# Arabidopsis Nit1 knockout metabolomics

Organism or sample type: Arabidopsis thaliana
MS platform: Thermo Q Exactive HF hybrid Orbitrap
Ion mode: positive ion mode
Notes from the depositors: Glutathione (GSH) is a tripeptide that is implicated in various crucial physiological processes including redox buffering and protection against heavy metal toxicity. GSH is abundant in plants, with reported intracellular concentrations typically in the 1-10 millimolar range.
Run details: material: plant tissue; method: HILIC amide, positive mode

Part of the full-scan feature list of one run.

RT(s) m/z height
52 536.1660 2.1e7
54 364.2697 1.2e7
56 338.3421 1.4e7
57 226.1804 2.4e7
61 207.1593 5.4e7
61 224.1858 1.5e7
61 163.1329 2.5e7
62 234.0983 9.5e7
62 228.1961 2.7e7
62 149.1172 1.2e7
63 171.1493 1.3e8
63 220.0826 3.4e7
65 202.1261 1.5e8
66 192.0512 8.5e7
66 341.2802 1.6e7
66 178.0356 4.2e8
66 114.0373 1.1e8
67 188.1105 5.4e7
67 172.1333 2.1e7
69 174.0949 1.9e7
69 204.1444 1.2e7
70 193.1436 1.4e8
70 210.1702 4.2e7
70 121.0860 2.3e7
70 117.0911 1.7e7
70 215.1255 1.4e7
70 231.0996 1.4e7
71 160.0791 3.1e8
73 129.0369 5.8e7
73 87.0264 2.2e7
73 184.0195 1.2e7
73 146.0634 2.0e9
73 98.0601 4.3e7
73 163.0900 3.4e7
73 101.0420 3.0e7
73 168.0455 1.5e7
73 147.0631 1.2e7
74 100.0758 1.3e8
74 129.0369 5.2e7
74 132.0478 7.3e7
76 205.0974 1.2e7
76 244.1909 1.5e7
77 117.1023 1.3e7
78 114.0915 3.2e7
80 336.1081 1.6e7
81 170.1177 3.9e7
81 188.1283 2.0e7
81 210.0078 2.2e7
81 323.1241 1.1e7
81 369.1184 3.1e7
81 575.1764 1.3e7
82 195.1229 3.3e7
82 239.1491 1.8e7
82 256.1757 1.3e7
83 191.0816 1.8e7
84 220.1367 3.1e7
84 151.0965 2.0e7
84 116.0529 2.1e7
84 180.0512 1.6e7
87 123.0553 9.0e7
90 186.2218 5.2e7
91 144.9823 4.8e7
109 441.1368 2.2e7
110 457.1108 3.0e7
110 137.0631 1.2e7
111 239.0915 1.9e7
112 436.1815 2.1e8
117 210.0974 1.4e7
117 192.0656 4.0e7
118 223.1330 1.2e7
120 404.2283 4.0e7
120 225.1487 2.5e7
120 526.2651 1.3e7
121 137.0962 1.2e7
121 207.1382 5.5e7
121 191.1432 3.7e7
121 237.1123 3.3e7
121 209.1538 3.0e7
121 371.2068 2.8e7
121 133.1012 2.2e7
121 302.1237 2.0e7
124 130.1591 2.5e8
124 298.0971 1.5e8
125 144.9823 2.6e7
126 141.0039 2.9e7
126 359.1704 2.1e7
129 352.1507 2.3e7
132 102.0551 1.9e7
134 176.0708 2.5e7
137 169.1898 3.8e7
139 298.1864 2.3e7
141 150.1427 1.3e8
142 150.1428 2.5e8
142 91.0693 1.2e7
146 436.1817 4.5e7
149 102.1277 7.3e8
149 103.1310 5.0e7
149 147.0475 1.3e8
149 165.0581 1.3e8
149 119.0526 2.1e7
149 266.2440 1.6e7
152 278.1237 3.4e7
152 207.1381 4.0e7
152 387.2016 1.6e7
152 298.0971 1.5e7
152 418.2074 1.2e7
153 61.0399 2.6e7
153 404.2282 2.4e7
153 225.1486 1.6e7
155 61.0400 6.7e7
155 354.0679 2.1e7
156 61.0399 7.5e7
158 208.0687 4.9e7
158 425.0847 2.8e7
159 88.1122 2.7e7
161 225.0759 8.2e8
161 207.0654 4.0e8
161 404.1555 1.2e8
161 387.1289 1.9e7
161 175.0391 1.2e7
161 598.2500 1.3e7
164 291.2360 1.2e7
167 95.0856 2.2e7
168 387.2017 4.5e7
168 225.1486 2.5e7
168 163.1118 1.2e7
169 207.1381 2.8e8
169 135.1169 1.9e7
169 149.0963 1.4e7
169 161.1326 1.3e7
169 189.1275 1.2e7
169 74.0965 3.3e7
171 74.0965 1.1e8
171 404.2283 3.7e7
171 95.0856 1.6e7
171 149.0962 1.2e7
172 130.0864 1.3e7
173 328.1969 1.2e7
174 147.0951 5.6e7
175 278.1237 2.3e7
175 209.1537 1.8e7
175 406.2442 1.4e7
176 216.1232 3.6e7
176 60.0811 1.7e7
177 160.0758 8.7e7
178 60.0811 6.5e7
179 118.1227 2.0e8
180 113.1635 1.2e8
181 104.1069 3.2e9
181 270.2026 9.7e7
182 105.1102 1.8e8
183 104.1116 1.5e7
186 86.0965 4.5e7
188 209.1538 3.8e7
188 406.2441 1.3e7
189 174.1028 1.1e7
190 100.1121 1.6e8
190 486.3066 1.1e7
193 225.1486 3.6e7
193 404.2283 4.9e7
193 147.0475 2.5e7
193 189.1276 1.6e7
194 100.0758 1.3e7
194 164.0741 3.5e7
194 130.0500 1.3e7
195 151.0425 1.5e7
195 133.0318 1.2e7
196 220.1181 9.4e8
196 138.0551 3.3e7
196 162.0551 2.6e7
196 147.0475 2.5e7
196 202.1076 1.3e7
196 133.0319 1.1e7
198 128.0819 1.3e7
201 225.0759 3.0e8
201 207.0655 1.4e8
201 404.1556 4.1e7
201 425.0848 1.5e7
202 104.1071 1.6e7
206 207.1382 1.5e8
206 387.2017 2.1e7
209 130.0652 5.4e7
224 156.1133 1.1e7
227 138.0551 2.3e7
230 163.0755 2.4e7
230 225.1488 1.4e7
230 360.1657 5.1e7
230 381.0950 1.2e7
233 163.0754 2.6e7
233 131.0493 1.5e7
235 390.1763 1.2e7
237 171.0653 2.0e7
239 117.0851 1.3e7
240 226.1287 2.1e7
242 101.0599 1.8e7
242 137.0810 1.7e7
246 130.0500 3.2e7
247 210.0611 3.7e7
248 221.0593 4.3e7
248 228.1233 2.3e7
248 289.0557 1.4e7
248 194.0484 1.2e7
259 360.1657 1.7e7
262 136.0619 4.3e7
262 390.1762 1.6e7
262 404.2283 1.3e7
266 236.1139 2.5e7
266 398.1670 1.6e7
266 348.2021 1.3e7
267 136.0619 5.7e7
270 162.0762 2.7e7
276 124.0395 1.9e7
278 124.0395 2.0e7
278 298.1500 1.7e7
278 286.0925 1.4e7
282 117.0850 5.5e8
282 118.0883 2.1e7
283 233.1630 4.2e7
286 118.0884 1.4e7
288 268.1043 3.3e7
291 300.1656 6.5e7
291 404.1920 2.1e7
291 305.1210 1.5e7
298 314.1812 1.9e7
299 158.0813 8.2e7
299 113.1636 2.0e7
300 130.0652 2.0e7
300 160.0758 3.8e7
301 104.1070 7.9e8
301 236.1140 1.7e7
301 398.1671 1.1e7
301 158.0813 2.5e8
302 399.1225 8.8e7
302 237.0695 4.8e7
302 130.0653 2.0e7
305 158.0813 3.5e8
305 193.1259 9.9e7
305 355.1789 4.6e7
307 158.0813 3.7e8
307 337.1609 1.3e8
307 320.1343 6.1e7
307 112.0758 1.8e7
307 365.1922 1.1e7
309 222.0983 1.4e7
313 302.1238 1.7e7
313 314.1812 1.5e7
314 160.0758 3.5e7
314 343.0996 2.5e7
316 399.1224 1.3e8
316 237.0694 7.0e7
316 160.0758 6.0e7
316 130.0652 2.9e7
316 253.1284 1.5e7
317 510.3559 2.3e7
317 270.1550 1.3e7
317 153.1275 1.2e7
317 85.1323 5.4e7
318 258.0975 1.8e7
319 85.1323 9.8e7
320 254.0848 1.8e7
320 416.1378 1.6e7
320 132.0479 1.3e7
322 121.0649 2.7e7
323 121.0649 4.2e7
323 478.1713 2.0e7
324 321.1085 2.8e7
326 358.1136 6.2e8
326 386.1450 2.1e7
326 207.0654 2.1e8
326 341.0872 2.3e7
326 698.1936 1.2e7
327 88.0758 2.9e7
327 118.0322 2.5e7
327 402.1221 2.4e7
327 158.0813 2.4e7
327 240.0691 2.0e7
328 179.1102 3.3e7
328 341.1633 1.3e7
329 88.0758 1.2e9
330 428.1556 4.6e7
330 182.0637 1.2e7
330 89.0790 8.1e7
330 130.0976 6.8e7
330 356.1200 4.5e7
330 194.0670 4.3e7
331 88.0758 1.6e9
331 70.0653 2.7e7
333 277.1662 5.4e7
333 130.0976 1.1e8
333 112.0870 1.1e7
333 70.0653 2.6e7
338 282.1550 6.8e7
339 223.0940 3.1e7
339 112.0506 1.5e8
341 457.2072 2.6e7
343 162.0406 2.7e8
344 162.0406 2.8e8
344 324.0936 1.3e8
344 342.1043 1.1e8
344 180.0512 4.3e7
344 536.1293 1.8e7
344 374.0763 1.2e7
345 132.0478 2.6e7
346 158.0813 2.6e7
346 137.0268 2.0e7
347 207.0653 6.7e8
347 225.0759 1.1e8
347 341.0871 1.9e7
347 358.1136 1.9e7
347 175.0391 1.3e7
348 698.1934 1.5e7
348 231.1164 1.1e7
350 312.1081 1.9e7
350 158.0813 2.6e7
350 517.2034 2.0e7
351 404.1555 2.2e7
353 160.0969 1.1e7
355 192.1418 1.1e8
355 595.1662 2.1e7
357 388.1606 2.4e7
358 175.1483 1.3e7
358 312.1081 1.3e7
359 399.1225 1.1e8
359 237.0695 5.2e7
359 160.0758 4.1e7
359 165.0582 2.0e7
359 147.0475 1.9e7
359 319.1445 1.8e7
359 355.1868 1.2e7
360 150.0776 5.0e7
360 289.1338 1.4e7
360 207.0591 1.5e8
360 369.1119 1.1e8
360 466.0954 1.9e7
361 130.0653 6.6e7
361 259.1233 1.7e7
362 310.0781 2.0e7
362 140.0899 2.3e8
363 214.0898 1.4e8
363 237.1124 2.1e7
364 190.0501 1.2e7
365 116.0820 1.8e7
366 60.0559 1.6e7
367 173.1399 5.3e7
367 60.0559 3.8e7
367 60.0559 4.4e7
368 60.0560 4.5e7
368 76.0758 1.8e7
369 60.0560 3.4e7
370 76.0758 2.0e7
370 255.1123 7.6e7
370 254.1171 1.6e7
370 271.1324 1.5e7
371 227.1061 1.6e8
373 199.0631 1.1e7
373 196.0742 2.4e7
374 196.0534 3.0e7
374 391.1206 2.8e9
374 586.1773 1.4e8
374 97.7780 2.8e7
375 196.0639 3.8e9
375 213.0905 7.1e7
375 197.0632 1.7e7
376 97.7798 2.4e7
376 100.0757 1.5e7
376 391.1442 1.4e7
377 391.0970 2.2e7
378 196.0777 1.2e7
380 525.1752 5.2e7
380 330.1185 1.9e7
381 214.0898 1.1e8
382 256.1392 1.2e7
383 310.1650 2.7e7
384 352.1605 2.6e7
385 374.2023 1.4e7
385 353.1346 4.4e7
386 353.1742 1.2e7
386 271.1324 2.7e7
387 234.0199 1.3e7
389 196.1696 1.5e7
389 254.1613 7.5e7
390 449.2181 2.2e7
391 241.1218 6.0e7
391 240.1015 1.8e7
392 398.1926 1.8e7
392 288.1080 1.2e7
393 353.1346 2.3e8
393 207.0654 3.0e7
393 90.0915 1.8e7
393 164.0741 2.7e7
393 414.1617 2.0e8
393 252.1088 1.2e8
393 511.1453 1.3e7
396 339.1190 1.3e7
398 194.0849 5.7e7
398 178.0897 1.9e7
400 364.1241 1.5e8
400 241.1218 2.9e7
400 392.1554 2.4e7
400 130.0500 1.3e7
